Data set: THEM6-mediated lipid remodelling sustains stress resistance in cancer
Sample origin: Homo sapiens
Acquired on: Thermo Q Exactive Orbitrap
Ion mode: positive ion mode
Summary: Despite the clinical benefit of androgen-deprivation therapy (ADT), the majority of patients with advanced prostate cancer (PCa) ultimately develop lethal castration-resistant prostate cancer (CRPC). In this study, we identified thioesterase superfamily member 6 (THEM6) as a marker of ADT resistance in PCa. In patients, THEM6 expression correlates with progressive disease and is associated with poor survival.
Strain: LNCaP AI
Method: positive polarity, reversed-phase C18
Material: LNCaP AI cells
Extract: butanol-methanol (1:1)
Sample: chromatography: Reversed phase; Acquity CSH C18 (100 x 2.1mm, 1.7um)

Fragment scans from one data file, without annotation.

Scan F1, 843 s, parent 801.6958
801.6884[999] 466.4726[139] 776.2372[123] 239.8275[112] 89.8618[110] 145.1145[110] 88.1120[108] 113.0580[99]

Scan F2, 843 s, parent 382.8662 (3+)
284.8890[999] 164.9301[712] 266.8784[444] 262.9069[191] 142.9482[88] 244.8966[63] 364.8553[54] 346.8448[51] 382.8628[36]

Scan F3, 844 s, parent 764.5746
102.1279[999] 357.2819[63] 357.7007[54] 102.9792[53] 301.0085[52] 318.8836[52] 93.0394[48]

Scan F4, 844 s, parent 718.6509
91.3671[999] 705.2485[811] 584.6454[692] 171.3128[648] 77.2896[631] 151.4635[621] 136.2180[576] 137.4048[565] 80.4085[500] 54.4631[478] 59.7580[440]

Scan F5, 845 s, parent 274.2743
274.2744[999] 91.3746[53] 241.0298[12] 75.0765[7]

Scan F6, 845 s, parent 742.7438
528.7801[999] 546.7877[651] 510.7666[231] 122.0615[97] 134.0082[95] 161.1161[91]

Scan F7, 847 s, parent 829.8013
570.5479[999] 523.4732[352] 95.0855[29] 272.2978[29] 225.2220[24] 71.0858[22] 260.2611[21] 127.1299[20] 178.9583[17]

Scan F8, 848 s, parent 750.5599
88.1122[999] 732.7506[47] 469.1397[25] 654.4743[23] 626.5232[21] 422.4535[20] 56.0200[15]

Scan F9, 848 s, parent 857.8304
610.4742[999] 195.0511[960] 114.9543[915] 353.3582[908] 97.0924[899] 156.8563[867] 151.1342[837] 106.8776[798] 104.8724[775]

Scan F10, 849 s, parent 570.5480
570.5477[999] 57.0702[87] 267.2679[76] 109.1018[69] 89.0597[66] 353.8934[65] 71.0859[65] 66.9323[47]

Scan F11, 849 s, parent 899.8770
88.1122[999] 576.5066[20] 600.5051[18] 88.0760[18] 626.5285[17] 547.7822[16] 70.9840[12]

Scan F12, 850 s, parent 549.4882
549.4876[999] 81.0701[123] 95.0858[109] 57.0703[83] 137.1331[76] 111.1172[69] 291.9755[56] 267.7076[53] 71.0855[53] 300.1534[51] 57.0891[45]

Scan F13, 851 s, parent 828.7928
570.5487[999] 569.5399[829] 523.4716[763] 572.4774[219] 600.5062[159] 95.0856[90] 546.4568[89] 545.4617[73] 225.2219[71] 524.4752[61] 578.5234[58] 599.4993[54] 549.4898[51] 728.5050[48] 274.9203[47] 139.0879[45] 505.7773[42] 523.5309[39] 61.8901[36] 130.8661[35] 72.9257[35]

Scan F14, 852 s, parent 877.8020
578.5138[999] 577.5087[798] 576.5063[378] 605.5383[220] 653.7926[207] 81.0702[176] 206.2637[175] 128.1378[172] 171.1611[157]

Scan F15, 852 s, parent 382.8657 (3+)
284.8892[999] 164.9303[677] 266.8785[442] 262.9070[207] 142.9484[96] 244.8969[75] 364.8563[51] 346.8461[43] 382.8653[28]

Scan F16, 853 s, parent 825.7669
551.4921[999] 525.4786[381] 388.4580[343] 552.4975[314] 390.8577[307] 575.8220[277] 99.8998[222]

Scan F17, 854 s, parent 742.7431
528.7794[999] 546.7885[560] 510.7673[512] 738.2039[110] 426.8276[108] 134.8231[104] 633.2347[98] 543.9973[94] 641.5955[92] 486.9897[91] 147.9348[88] 76.0685[78] 52.0052[69]

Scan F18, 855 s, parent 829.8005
570.5483[999] 523.4697[672] 470.5276[144] 446.7043[114] 625.1656[99] 654.4097[94]

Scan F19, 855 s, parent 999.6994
142.9480[999] 879.7322[499] 589.9727[99] 85.0121[95] 654.3764[95] 180.1679[92] 160.9259[89]

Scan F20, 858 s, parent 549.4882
549.4874[999] 71.0855[367] 248.2185[291] 409.4918[276] 108.0772[237] 83.0854[217] 69.0702[206]

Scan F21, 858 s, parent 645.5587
645.5551[999] 89.0598[898] 133.0858[700] 277.2155[256] 291.9039[226] 479.7225[215] 387.2899[191] 92.0520[173] 87.9067[154]

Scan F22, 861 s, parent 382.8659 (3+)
284.8890[999] 164.9302[662] 266.8784[463] 262.9072[179] 142.9482[88] 244.8965[61] 364.8547[54] 346.8453[33] 382.8658[26] 91.3667[18]

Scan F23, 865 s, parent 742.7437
528.7800[999] 546.7881[586] 510.7649[584] 59.0495[103] 294.3521[73] 687.0859[72] 145.9168[71] 91.9937[71] 326.8500[67] 62.9757[61]

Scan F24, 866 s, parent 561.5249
69.0701[999] 83.0855[815] 561.5231[770] 543.8470[737] 97.1014[549] 89.0074[526] 57.0702[509] 181.0081[465]

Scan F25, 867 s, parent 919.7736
919.7747[999] 615.5348[96] 865.1960[77] 532.8347[74]

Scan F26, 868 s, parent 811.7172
811.7119[999] 538.4880[131] 57.9710[91] 126.9768[91]

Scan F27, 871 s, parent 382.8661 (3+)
284.8892[999] 164.9302[630] 266.8785[423] 262.9069[161] 142.9484[84] 244.8963[59] 364.8562[48] 346.8454[42] 382.8666[30]

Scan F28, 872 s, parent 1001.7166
142.9483[999] 881.7598[386] 247.3021[35] 81.4334[30] 105.2124[30] 70.2178[28]

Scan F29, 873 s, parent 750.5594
88.1121[999] 605.3829[31] 395.4522[29] 516.0945[27] 162.9799[25] 116.0746[24] 69.8939[22] 165.8922[22] 104.0482[22] 98.9149[21] 81.9271[21]

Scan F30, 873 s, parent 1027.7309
142.9482[999] 907.7731[409] 625.5112[70] 204.9846[41] 245.9129[38] 166.8876[36] 322.3513[36] 158.1541[36] 283.8871[36] 312.7798[36] 151.0993[35] 265.0725[35] 134.1301[34] 495.0472[32]
